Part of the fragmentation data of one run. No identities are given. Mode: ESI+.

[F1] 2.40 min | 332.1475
291.2016 211
279.1508 173
273.0796 157
257.2522 238
227.1976 275
185.1049 286
184.1109 81
184.0920 254
150.0581 232
149.0578 999
97.9928 367
85.1124 297

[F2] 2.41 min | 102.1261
102.1270 295
100.0281 373
97.9947 259
97.0281 554
88.0246 999
84.9584 229
80.0193 385
79.0566 150
79.0204 722

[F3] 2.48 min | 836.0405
808.0032 999
699.1819 850
678.1126 675
469.3799 526
458.0491 864
419.9803 716
359.9443 554
344.9390 837
336.1753 810
333.0117 540
299.9160 648
282.8061 540
225.1557 850
125.0372 742

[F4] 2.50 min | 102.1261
102.1285 526
100.0281 254
98.0695 70
97.0269 320
88.0243 999
79.0162 241

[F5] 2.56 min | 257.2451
221.1469 805
199.1019 999
173.1501 222
163.0709 597
155.1900 514
103.0689 847
101.0607 666
89.0579 777

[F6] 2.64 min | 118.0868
118.2326 177
118.0849 999

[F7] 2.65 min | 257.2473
246.0984 646
241.2298 675
229.2335 779
226.7812 896
222.9863 705
214.0739 896
201.1716 779
199.0962 675
185.0778 764
175.0832 940
169.0908 764
167.0677 999
117.0898 779
87.0471 911

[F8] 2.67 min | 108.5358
99.0030 314
96.0105 999
88.0217 742
87.0008 956

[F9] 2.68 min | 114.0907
114.0923 999
102.4262 254

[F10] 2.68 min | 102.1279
102.1308 999
97.0271 580
88.0254 633
84.9585 437

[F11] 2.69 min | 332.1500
315.1774 372
315.1210 517
314.2041 398
313.2675 483
313.1690 372
227.0539 390
190.9270 440
185.8766 415
151.0722 466
150.0575 372
149.0607 999
142.9362 474
112.0791 296
105.0379 500

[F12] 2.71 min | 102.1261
102.1252 875
100.0322 393
97.0329 435
89.0204 404
88.8630 129
88.0237 999
84.9585 160
79.0167 600

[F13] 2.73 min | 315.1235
313.1334 122
291.9719 146
283.8466 128
248.0419 166
247.0004 119
227.0866 208
211.1146 211
198.9615 131
160.0111 137
150.0670 155
149.0602 999
133.1124 184
105.0360 172
95.0903 172

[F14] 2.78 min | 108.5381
98.5117 999
89.5049 367
87.0062 605

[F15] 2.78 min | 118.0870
118.0859 999
113.9831 193
113.9619 175

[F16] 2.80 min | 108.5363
98.5113 999
87.0025 488

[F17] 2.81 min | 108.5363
105.0173 914
98.0163 813
87.0049 999

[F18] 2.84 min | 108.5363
104.5880 50
98.5118 999
98.0154 124
89.5162 174
89.4804 197
87.5150 53
87.0054 186

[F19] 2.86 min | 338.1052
338.1077 999
334.2209 924
325.0323 623
319.2836 612
315.1067 580
301.1188 666
279.0944 677
277.1451 623
237.1135 645
219.0647 601
187.1307 612
187.0655 774
165.0927 655
99.0425 677

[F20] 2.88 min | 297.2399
297.2388 999
257.2477 280
256.9718 306
249.0073 420
240.2399 300
239.2211 260
237.2207 346
229.0742 320
221.1114 346
152.1050 373
143.0597 353
140.9915 433
117.0684 380
101.0587 366

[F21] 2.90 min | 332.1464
317.3125 257
315.1102 194
308.1900 354
275.0971 320
251.1418 223
243.0519 369
209.0489 175
203.1785 184
163.0277 271
151.0233 349
149.0971 296
149.0577 999
125.0951 291
91.0519 271

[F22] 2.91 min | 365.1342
363.3050 463
342.1131 941
341.9881 463
330.9075 652
326.3094 536
325.0574 565
322.0681 637
293.2916 579
239.2365 825
201.8405 565
173.0350 463
168.0379 709
114.1360 753
89.0598 999

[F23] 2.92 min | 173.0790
173.0823 999
168.9979 380
163.0506 352
157.1201 363
155.0637 238
150.0647 482
149.9406 255
137.0563 397
113.8750 471

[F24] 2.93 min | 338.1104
338.1090 927
322.1645 709
321.2624 782
318.2161 970
303.1471 666
303.0883 796
302.8011 796
298.3449 652
276.1895 637
257.2459 999
256.2712 941
249.0826 927
205.1185 666
182.7890 637

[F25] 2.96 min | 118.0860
118.0894 999
117.9951 320

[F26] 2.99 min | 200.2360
176.9689 698
176.0129 902
174.0588 662
166.0954 541
158.0133 529
137.0934 313
121.1031 421
117.9583 999
96.9584 529

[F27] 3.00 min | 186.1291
186.1306 999
181.9487 261
181.1291 292
180.0125 266
164.1158 297
163.1148 639
146.9518 216
141.9656 239
139.1142 288
130.0229 239
127.0956 306
114.9700 266
84.9584 432
75.0264 338

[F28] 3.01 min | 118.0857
118.0859 999
94.5329 299

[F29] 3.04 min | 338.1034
338.1077 999
331.2150 368
321.1733 360
313.1865 278
299.1111 405
278.2468 248
277.0325 308
276.3481 210
257.2363 383
235.1128 330
235.0579 338
205.0473 338
151.0966 330
113.1295 495

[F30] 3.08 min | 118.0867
118.0905 999
105.5335 425
87.0415 353

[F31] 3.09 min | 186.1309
186.1333 532
181.1262 542
171.0664 293
163.1133 999
162.0191 293
146.1072 581
145.1054 318
141.0930 298
128.0988 313
127.0996 283
126.9898 293
126.9495 323
125.9882 591
100.9368 308

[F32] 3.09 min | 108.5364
98.5140 999
97.5130 291
91.1904 227
89.5010 334

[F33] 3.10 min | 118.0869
118.1052 372
118.0857 999

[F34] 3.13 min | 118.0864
118.0885 999
108.0189 298
100.1116 180

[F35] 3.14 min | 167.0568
167.0540 999
151.0891 163
151.0304 191
150.0621 161
149.0473 248
144.0217 223
143.9941 250
133.0137 234
131.0721 161
115.0403 171
105.0316 125
99.0582 117
88.9528 106
84.9602 163

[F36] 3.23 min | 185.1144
185.1150 999
181.1229 240
175.0465 175
170.0580 230
164.1205 191
163.1165 305
148.0867 208
145.1055 328
126.0574 178
125.9949 224
116.9416 246
98.9693 246
94.0716 188
90.9817 214

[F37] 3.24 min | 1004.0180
951.8438 272
946.0080 660
945.0164 213
943.9822 999
897.9890 226
797.1436 251
786.4597 293
692.6064 209
677.9474 213
623.2345 242
498.5192 242
328.9254 251
257.8234 205
227.1138 226

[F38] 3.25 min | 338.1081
338.1065 528
332.2108 494
322.1003 884
319.3022 563
313.9117 563
294.2321 379
289.2072 999
280.2200 585
277.1253 540
237.0953 448
231.1671 735
178.0205 700
155.1752 540
109.0898 597

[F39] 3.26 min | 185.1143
185.1152 999
182.0723 180
181.1245 346
175.0913 234
171.9908 242
167.1168 151
163.1158 721
160.9759 195
149.0511 278
145.1077 242
143.9967 465
127.0941 390
114.9635 206
99.0643 220

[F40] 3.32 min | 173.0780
173.0812 999
168.0301 392
155.0735 266
127.0794 310
112.9646 247
91.0575 303
90.9096 449

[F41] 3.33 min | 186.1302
186.1281 999
183.1250 202
181.1260 285
170.0499 205
169.0857 191
167.0677 251
164.1123 219
163.1140 616
145.1192 226
145.1034 560
143.9979 191
127.0901 341
126.9718 212
83.8699 247

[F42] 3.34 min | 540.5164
537.1989 274
510.0008 514
507.4997 687
498.5632 351
498.5036 999
490.0026 264
486.7649 312
460.1701 264
395.4818 293
371.0678 317
339.9654 341
273.9540 331
261.0378 298
207.0246 312

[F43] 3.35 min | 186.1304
186.1293 373
181.1282 418
169.1153 176
169.0806 157
163.1133 999
159.0121 174
153.1020 162
144.0002 310
125.9888 179
125.0929 154
125.0545 171
118.9428 165
96.0173 191
93.0410 162

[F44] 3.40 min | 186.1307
186.1308 999
182.1310 307
169.1167 220
169.0805 195
164.1125 253
163.1141 576
162.0011 290
154.0380 270
149.0072 257
146.9663 232
145.1069 224
127.0937 522
125.9888 240
84.9657 240

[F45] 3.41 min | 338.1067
338.1104 999
321.3264 324
320.2440 666
319.2771 486
317.0185 504
281.0371 513
277.8536 558
250.0592 603
247.1130 576
223.0962 414
218.1858 234
161.0211 450
152.1074 432
148.0358 441

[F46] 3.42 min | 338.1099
331.2391 505
324.9498 484
320.2831 565
319.2805 999
317.0079 535
297.1339 636
277.0556 535
258.9160 646
234.9634 767
193.9575 706
193.0809 545
167.0061 767
163.0531 585
140.0654 656

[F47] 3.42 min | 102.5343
97.0309 184
91.0272 306
88.0243 999
83.0146 102
79.0173 856

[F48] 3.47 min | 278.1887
259.1682 984
255.1397 642
253.0389 984
243.7686 599
219.0943 400
218.9120 770
218.1156 613
215.8025 200
206.1134 999
195.1695 457
176.9718 713
149.0231 542
107.0687 599

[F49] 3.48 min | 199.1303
199.1288 999
190.1478 288
184.0356 264
181.9918 178
181.1641 173
181.0704 82
176.9586 327
175.0098 288
174.9742 456
135.1131 298
100.0839 187
97.9909 216

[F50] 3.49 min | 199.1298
199.1307 999
197.1211 218
196.1260 131
182.0803 55
160.0265 194
145.1023 230
115.9634 321
109.9428 250
105.0266 238
97.9909 210

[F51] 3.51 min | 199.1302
199.1307 999
183.1036 64
178.9846 93
177.9860 85
177.9542 88
167.1064 130
158.9544 108
157.9460 116
141.1214 83
141.0529 81
135.1176 111
128.9778 95
116.1068 93
94.0736 106

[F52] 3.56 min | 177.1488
177.1476 255
160.1396 305
158.0635 269
155.0366 175
146.9954 175
144.0673 130
141.9563 175
130.9973 237
106.9967 314
102.0995 645
101.0944 999
97.9673 224
93.9907 211
90.9457 206

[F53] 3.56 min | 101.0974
97.0291 280
91.0292 250
88.0231 999
79.0196 359

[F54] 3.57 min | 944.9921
944.9897 999
889.2006 505
874.1785 634
803.5607 483
795.4554 462
781.4618 537
750.9790 741
522.9752 483
434.0330 806
318.9082 462
291.0255 655
273.1587 398
238.8986 859
140.0679 548

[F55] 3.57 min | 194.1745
192.0935 353
191.9723 253
177.1501 573
170.0696 480
169.9789 406
161.0768 253
153.9346 366
150.9355 300
147.8522 260
133.0025 413
107.0893 313
105.0726 366
101.0955 999
91.0766 293

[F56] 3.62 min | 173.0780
173.0759 999
156.1051 500
154.9920 506
150.0175 310
149.9455 464
127.0683 331
95.0827 317
90.9021 302
86.0301 408

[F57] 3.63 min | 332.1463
320.9951 312
313.2638 234
305.8805 283
299.0732 234
255.1109 269
254.0832 191
248.0859 290
237.0798 92
230.0410 524
227.1976 425
200.8898 255
174.9938 283
150.0635 453
149.0604 999

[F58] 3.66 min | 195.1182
177.1586 467
172.9619 791
159.0322 778
153.0406 493
138.0939 959
136.0690 726
98.9931 985
94.0138 999

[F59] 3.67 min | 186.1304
186.1319 424
181.1239 550
170.0593 150
169.0833 142
165.1124 183
164.9575 200
163.1159 999
145.1039 274
139.0534 192
127.0939 326
125.0374 137
115.9977 230
86.0504 175
75.0248 137

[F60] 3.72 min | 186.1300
186.1301 877
181.1253 484
165.1055 240
164.1127 353
163.1138 999
146.1077 225
145.1049 578
144.0004 219
133.0529 240
127.0937 487
100.0679 212
97.1093 272
79.0209 203
75.0253 200

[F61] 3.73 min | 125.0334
125.0350 832
84.9603 999

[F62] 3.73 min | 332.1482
296.1480 266
285.0739 122
274.0134 228
241.0818 155
237.7844 94
229.0561 244
227.0149 311
183.1385 289
150.0630 283
149.8262 155
149.0650 999
105.0318 289
89.0579 300

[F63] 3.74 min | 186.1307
186.1306 296
181.1234 590
181.0248 128
165.1080 145
164.1154 152
163.1147 999
146.0183 110
145.1034 179
142.0818 108
127.0918 262
99.0563 103
89.0523 122
83.9938 98
75.0275 139

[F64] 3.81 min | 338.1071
338.1084 999
336.1901 309
334.9047 398
332.2253 265
321.1271 221
320.3047 407
298.0841 265
277.2147 371
233.0630 513
200.0343 645
133.0777 460
129.9845 486
89.0617 725
80.9520 398

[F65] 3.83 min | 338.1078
338.1078 999
323.0071 368
319.2792 641
281.2439 556
279.0148 537
277.0922 405
273.0338 387
265.0746 405
262.0250 368
259.1817 763
254.8603 500
243.0489 339
177.1198 377
132.9406 575

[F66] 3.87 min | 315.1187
313.1687 193
296.1376 244
252.0718 204
251.2298 284
228.8875 187
212.8628 329
193.1140 102
149.0594 999
125.0572 255
75.8863 97

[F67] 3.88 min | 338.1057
333.8320 267
331.2256 577
295.1395 802
293.0736 127
283.0936 774
281.1503 535
261.0602 605
251.9645 999
231.9170 605
221.0344 436
221.0049 141
219.0440 901
197.1264 704
193.0891 718

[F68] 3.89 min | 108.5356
99.8890 113
87.0052 999
86.0042 368
77.9996 623

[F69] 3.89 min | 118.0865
118.0879 999
98.9396 152
95.0128 211

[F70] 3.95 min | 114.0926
114.0909 999

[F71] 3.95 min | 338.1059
338.1085 999
314.9977 726
265.1396 547
257.2015 654
257.1027 618
254.0012 618
245.0677 916
237.1597 690
203.0428 714
187.0222 702
169.1919 618
168.8198 654
151.0968 785
105.0645 618

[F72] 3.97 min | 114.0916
114.0924 999
95.0479 142

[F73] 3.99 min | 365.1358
365.1373 999
363.1194 400
347.2765 558
341.2277 416
329.0912 400
324.3554 524
307.1544 425
276.9763 558
236.9697 425
209.0719 508
195.0194 508
151.1015 558
117.0899 441
115.0788 408

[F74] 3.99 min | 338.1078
338.1049 999
336.3540 411
336.1425 424
334.9409 219
323.2250 342
319.2879 500
316.9585 342
301.0567 459
281.0805 383
268.0768 212
257.2268 335
253.0798 376
188.9189 294
126.9607 328

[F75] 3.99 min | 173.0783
173.0752 999
169.0031 227
150.1037 138
149.9844 317
131.9975 338
117.0017 41
113.9641 241
95.0846 441

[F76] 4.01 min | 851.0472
809.9807 180
808.9949 372
807.9960 999
724.4100 178
683.0030 178
676.0125 148
573.4238 141
563.9761 259
524.7491 205
472.9527 155
431.9747 163
387.1374 141
348.9825 155
299.9402 143

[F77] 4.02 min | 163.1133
163.1126 406
160.0741 513
159.0120 340
151.1699 533
151.0672 493
149.0631 999
145.1056 373
140.0513 413
139.9796 333
137.0376 353
134.9859 300
128.0538 533
127.0952 386
100.0162 400

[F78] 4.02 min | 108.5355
99.0128 468
98.0125 435
87.0026 999
83.0273 205

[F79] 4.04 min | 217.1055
217.1047 999
207.0218 303
199.1692 562
194.9749 348
177.0034 340
157.0877 89
155.0018 363
139.0744 281
134.8843 311
107.0460 422
99.0761 363

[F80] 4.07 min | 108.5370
98.0833 87
96.0076 999
87.0063 927
77.9979 912

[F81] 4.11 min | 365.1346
365.1302 999
351.2812 300
351.2030 321
343.1655 293
329.1920 271
328.2874 378
301.1532 314
276.1200 514
255.9816 293
254.9395 350
192.9318 414
175.1122 385
151.0954 428
117.0877 278

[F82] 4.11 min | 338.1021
338.0974 999
322.1608 356
319.2701 333
313.2145 333
298.9838 403
279.1474 426
278.0989 364
274.0133 395
259.1335 426
253.1113 279
247.0318 449
209.0690 302
189.0855 287
129.8643 573

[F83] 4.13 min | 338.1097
338.1100 623
329.1882 636
322.6603 597
319.9025 182
319.2826 818
319.2024 389
304.0682 519
258.0849 337
239.1041 571
235.0913 675
227.0207 753
196.9757 156
147.0506 999

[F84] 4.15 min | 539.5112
519.4973 455
519.0104 526
518.0131 389
509.9714 485
507.9900 706
507.4982 838
498.4965 999
464.2045 371
451.4756 694
369.9238 389
347.1652 425
323.2320 449
246.9412 401
170.9727 377

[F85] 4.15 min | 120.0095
120.0104 999
103.0608 504
102.0121 313
91.0310 652

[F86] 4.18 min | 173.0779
173.0764 999
169.9994 437
150.0160 500
131.9316 571
130.0252 580
103.0326 490
89.9041 419
85.0006 384

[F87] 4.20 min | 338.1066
338.1111 999
280.2280 311
278.2117 234
273.0008 229
268.8487 219
267.0232 265
254.9459 270
249.1422 270
247.0850 275
241.1281 209
163.1217 214
153.0922 387
114.0851 296
97.1014 301

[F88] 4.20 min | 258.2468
255.0728 530
246.2389 566
241.1374 530
234.0533 566
225.1885 493
207.0533 999
200.2086 541
195.9505 301
193.0036 734
119.0859 505
109.0316 505
103.0730 698

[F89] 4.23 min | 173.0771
173.0786 999
157.0653 138
155.1034 271
150.0139 303
143.9861 303
132.0021 260
100.0779 292

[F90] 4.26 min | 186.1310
181.1227 873
175.0808 601
169.1247 384
163.1148 999
162.9949 377
151.1114 447
151.0723 342
147.0243 510
145.1059 517
143.9922 370
127.0957 740
119.9706 356
117.9909 426
103.0529 391

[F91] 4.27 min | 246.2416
228.1937 891
224.0328 878
205.0104 594
182.2305 540
143.9910 999
141.0011 662
134.0109 364
98.9872 594

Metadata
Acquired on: maXis
Study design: Forensic study of skin chemistry from swabs of volunteers' hands (fingers and palm) and of their personal objects such as phones, keys and wallets. Samples come from many healthy volunteers, analysed by LC-MS/MS.
Sample: method: C18 reverse phase, ESI positive, maXis Impact HD; run type: blank
Project: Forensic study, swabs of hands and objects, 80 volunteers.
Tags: Forensic, Objects, Human habitat, Hands, Skin, Swab
